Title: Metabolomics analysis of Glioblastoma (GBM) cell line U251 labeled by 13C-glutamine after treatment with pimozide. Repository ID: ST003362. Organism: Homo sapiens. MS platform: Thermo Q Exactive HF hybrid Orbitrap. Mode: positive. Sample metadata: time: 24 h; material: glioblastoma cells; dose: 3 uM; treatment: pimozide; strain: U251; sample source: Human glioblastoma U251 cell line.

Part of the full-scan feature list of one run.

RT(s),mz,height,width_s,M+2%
95,151.090,2.3e5,5,-
95,668.413,2.1e5,2,-
95,84.044,4.9e5,7,-
95,167.081,4.0e5,1,-
95,172.120,3.0e5,4,-
95,61.040,2.0e5,5,-
95,197.041,1.8e5,5,-
95,182.056,5.8e5,1,-
95,82.945,5.6e5,6,-
95,320.108,5.0e5,1,-
95,328.111,3.2e5,1,-
95,540.969,2.3e5,2,-
95,362.984,2.2e5,4,-
95,630.068,2.1e5,4,-
95,122.096,5.4e5,7,-
95,232.129,5.1e5,1,-
95,311.146,5.0e5,1,-
95,99.055,2.0e5,4,-
95,135.101,1.0e6,3,8
95,157.083,7.6e5,2,-
95,74.060,5.9e5,5,-
95,473.119,3.1e5,1,-
95,145.097,2.4e5,1,-
95,97.039,2.2e5,5,-
95,240.144,1.8e5,2,-
95,245.099,1.7e5,2,-
95,262.103,1.5e5,1,-
96,196.057,2.0e5,5,-
96,195.122,1.9e5,4,-
96,148.042,1.9e5,1,-
96,142.948,4.6e5,6,-
96,96.922,2.9e5,5,-
96,378.113,3.2e5,1,-
96,171.063,1.9e5,2,-
96,241.079,7.8e5,1,-
96,254.136,2.2e5,2,-
96,72.044,1.6e5,3,-
96,232.154,2.8e5,2,-
96,263.061,2.3e5,1,-
96,158.964,1.6e5,2,-
